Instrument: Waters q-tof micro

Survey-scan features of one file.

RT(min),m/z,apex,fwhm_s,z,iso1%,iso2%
3.62,569.353,9.1e2,2,-,-,-
3.62,326.376,7.8e2,3,-,-,-
3.63,553.380,8.0e2,2,-,-,-
3.63,326.382,8.5e2,7,-,-,-
3.63,133.069,5.1e2,6,-,-,-
3.64,279.100,1.1e3,2,-,-,-
3.64,177.108,6.1e2,3,-,-,-
3.65,89.059,4.7e2,2,-,-,-
3.65,128.143,6.9e2,3,-,-,-
3.65,130.157,5.4e2,6,-,-,-
3.65,114.090,4.6e2,5,-,-,-
3.66,279.092,5.7e2,1,-,-,-
3.66,151.095,5.5e2,3,-,-,-
3.66,569.360,5.0e2,3,-,-,-
3.66,164.013,6.7e2,4,-,-,-
3.67,139.126,7.1e2,3,-,-,-
3.67,100.111,6.7e2,2,-,-,-
3.68,376.316,5.5e2,2,-,-,-
3.70,301.141,1.2e3,2,-,-,-
3.70,125.987,5.7e2,1,-,-,-
3.71,326.378,9.8e2,4,-,-,-
3.71,468.388,5.9e2,3,-,-,-
3.71,570.452,5.0e2,1,-,-,-
3.71,350.254,4.8e2,4,-,-,-
3.71,195.122,8.7e2,9,-,-,-
3.72,100.113,5.6e2,4,-,-,-
3.73,279.090,4.7e2,4,-,-,-
3.73,128.955,4.7e2,2,-,-,-
3.73,612.549,8.9e2,2,-,-,-
3.73,133.085,5.5e2,3,-,-,-
3.73,480.542,1.1e3,1,-,-,-
3.75,301.141,1.0e3,5,-,-,-
3.75,130.160,7.3e2,3,-,-,-
3.76,179.036,6.9e2,2,-,-,-
3.76,339.340,5.6e2,2,-,-,-
3.76,114.091,4.7e2,2,-,-,-
3.76,240.232,6.3e2,3,-,-,-
3.77,339.347,7.5e2,5,-,-,-
3.77,638.571,6.6e2,3,1,34,-
3.77,186.222,1.2e3,11,-,-,-
3.77,133.089,5.1e2,8,-,-,-
3.77,135.083,4.7e2,5,-,-,-
3.78,151.096,7.0e2,3,-,-,-
3.79,105.953,6.2e2,2,-,-,-
3.79,512.414,4.6e2,2,-,-,-
3.79,100.115,5.8e2,2,-,-,-
3.80,326.374,5.6e2,2,-,-,-
3.80,283.174,6.1e2,1,-,-,-
3.80,526.427,5.2e2,5,-,-,-
3.81,279.094,6.0e2,1,-,-,-
3.82,179.035,5.7e2,11,-,-,-
3.82,239.147,5.6e2,3,-,-,-
3.82,139.122,5.2e2,5,-,-,-
3.82,133.068,4.7e2,6,-,-,-
3.82,304.300,5.9e2,2,-,-,-
3.83,146.980,5.5e2,4,-,-,-
3.83,239.151,5.1e2,3,-,-,-
3.84,219.177,5.0e2,10,-,-,-
3.84,279.099,5.7e2,2,-,-,-
3.85,339.353,8.6e2,2,-,-,-
3.85,139.128,5.1e2,2,-,-,-
3.86,240.234,6.8e2,3,-,-,-
3.86,496.416,5.3e2,1,-,-,-
3.86,84.960,5.0e2,5,-,-,-
3.87,195.123,7.6e2,6,-,-,-
3.87,114.092,5.7e2,3,-,-,-
3.87,133.072,5.4e2,2,-,-,-
3.87,279.090,5.3e2,4,-,-,-
3.88,146.983,7.0e2,2,-,-,-
3.88,339.346,7.3e2,3,-,-,-
3.88,100.112,5.4e2,6,-,-,-
3.88,164.013,4.9e2,3,-,-,-
3.89,665.595,6.5e2,3,-,-,-
3.89,327.202,5.7e2,2,-,-,-
3.89,283.176,5.4e2,2,-,-,-
3.89,526.426,4.6e2,2,-,-,-
3.89,1193.810,1.1e3,2,-,-,-
3.89,279.094,6.7e2,3,-,-,-
3.89,1197.747,6.0e2,2,-,-,-
3.89,226.950,4.8e2,4,-,-,-
3.90,301.140,9.6e2,4,-,-,-
3.90,1192.792,7.1e2,1,-,-,-
3.91,103.956,9.9e2,3,-,-,-
3.91,239.148,7.2e2,5,-,-,-
3.92,512.412,4.5e2,3,-,-,-
3.92,339.343,7.4e2,4,-,-,-
3.92,128.144,6.5e2,3,-,-,-
3.93,690.597,5.4e2,2,-,-,-
3.94,846.503,6.5e2,2,-,-,-
3.94,139.123,8.1e2,4,-,-,-
3.94,350.255,5.8e2,2,-,-,-
3.95,861.470,9.0e2,3,-,-,-
3.95,102.136,7.1e2,3,-,-,-
3.95,1198.871,6.1e2,1,-,-,-
3.95,862.461,6.3e2,2,-,-,-
3.95,133.086,5.8e2,3,-,-,-
3.95,304.300,4.6e2,5,-,-,-
3.95,845.494,7.1e2,2,-,-,-
3.96,339.351,8.6e2,2,-,-,-
3.96,239.149,8.5e2,4,-,-,-
3.96,526.439,5.9e2,4,-,-,-
3.96,824.502,6.2e2,1,-,-,-
3.97,135.084,5.3e2,3,-,-,-
3.97,301.143,8.8e2,1,-,-,-
3.97,279.094,7.7e2,3,-,-,-
3.99,177.108,5.6e2,3,-,-,-
3.99,326.379,1.2e3,20,-,-,-
3.99,283.170,5.4e2,2,-,-,-
4.00,724.507,9.4e2,3,-,-,-
4.00,195.120,7.1e2,2,-,-,-
4.00,114.090,5.5e2,2,-,-,-
4.00,679.444,5.5e2,3,-,-,-
4.00,624.391,1.2e3,1,-,-,-
4.01,482.405,5.3e2,3,-,-,-
4.02,179.035,6.5e2,6,-,-,-
4.02,332.331,4.6e2,4,-,-,-
4.03,626.569,4.7e2,1,-,-,-
4.04,301.142,1.1e3,6,-,-,-
4.04,239.146,5.8e2,2,-,-,-
4.04,164.014,5.5e2,3,-,-,-
4.04,105.954,4.6e2,7,-,-,-
4.05,1194.852,6.9e2,1,-,-,-
4.05,144.982,1.1e3,6,-,-,-
4.05,139.123,6.8e2,3,-,-,-
4.06,146.980,5.7e2,4,-,-,-
4.06,219.179,4.8e2,3,-,-,-
4.06,339.344,9.2e2,5,-,-,-
4.07,327.203,5.0e2,4,-,-,-
4.07,526.427,4.5e2,5,-,-,-
4.07,102.137,5.4e2,2,-,-,-
4.08,114.093,7.4e2,2,-,-,-
4.08,89.060,5.1e2,7,-,-,-
4.08,283.172,4.9e2,1,-,-,-
4.09,665.437,1.0e3,3,-,-,-
4.09,725.275,4.7e2,4,-,-,-
4.09,652.448,1.0e3,2,-,-,-
4.09,645.347,9.9e2,2,1,46,-
4.09,640.589,6.9e2,8,-,-,-
4.09,608.383,6.7e2,2,-,-,-
4.09,725.286,5.9e2,2,1,46,108
4.10,326.380,1.0e3,2,-,-,-
4.10,629.380,6.2e2,2,-,-,-
4.10,711.264,1.0e3,2,-,-,-
4.10,279.092,7.0e2,11,-,-,-
4.10,970.387,6.9e2,2,1,52,-
4.11,468.393,6.1e2,2,-,-,-
4.11,726.300,5.1e2,2,-,-,-
4.11,301.138,1.0e3,2,-,-,-
4.11,667.236,6.2e2,3,2,99,-
4.12,239.149,7.9e2,6,-,-,-
4.13,725.304,5.5e2,1,-,-,-
4.13,283.176,5.0e2,3,-,-,-
4.13,566.390,7.9e2,2,-,-,-
4.13,304.307,5.9e2,1,-,-,-
4.14,631.484,1.1e3,2,-,-,-
4.14,339.341,6.4e2,3,-,-,-
4.14,630.477,6.2e2,4,-,-,-
4.14,625.391,7.2e2,2,-,-,-
4.14,144.982,5.2e2,2,-,-,-
4.14,544.454,9.4e2,2,-,-,-
4.14,355.280,5.4e2,1,-,-,-
4.14,304.298,4.9e2,2,-,-,-
4.15,608.426,1.0e3,1,-,-,-
4.15,640.587,8.7e2,3,-,-,-
4.15,549.409,8.7e2,3,-,-,-
4.15,133.085,6.5e2,2,-,-,-
4.15,167.155,8.2e2,15,-,-,-
4.15,125.987,5.7e2,2,-,-,-
4.17,326.380,9.7e2,4,-,-,-
4.17,114.093,8.6e2,2,-,-,-
4.17,219.177,7.0e2,6,-,-,-
4.17,151.097,6.2e2,6,-,-,-
4.18,301.142,1.2e3,7,-,-,-
4.18,283.176,5.1e2,3,-,-,-
4.18,526.427,4.8e2,2,-,-,-
4.18,540.452,4.8e2,1,-,-,-
4.19,496.417,5.0e2,2,-,-,-
4.20,226.952,4.6e2,4,-,-,-
4.20,556.445,4.5e2,2,-,-,-
4.21,164.011,6.4e2,3,-,-,-
4.21,135.084,4.9e2,3,-,-,-
4.21,326.375,8.8e2,1,-,-,-
4.21,239.148,8.3e2,3,-,-,-
4.22,114.091,5.2e2,2,-,-,-
4.22,782.565,9.1e2,1,-,-,-
4.22,641.593,5.4e2,2,-,-,-
4.23,732.551,7.6e2,2,-,-,-
4.23,105.958,5.0e2,1,-,-,-
4.23,240.235,5.6e2,2,-,-,-
4.23,383.306,5.5e2,1,-,-,-
4.24,279.094,5.9e2,3,-,-,-
4.24,283.174,6.2e2,3,-,-,-
4.25,195.123,6.6e2,2,-,-,-
4.25,512.413,4.6e2,2,-,-,-
4.25,339.341,6.9e2,3,-,-,-
4.25,179.037,6.8e2,2,-,-,-
4.25,482.401,4.9e2,2,-,-,-
4.26,111.091,4.6e2,4,-,-,-
4.27,640.598,8.0e2,3,-,-,-
4.27,145.020,5.1e2,2,-,-,-
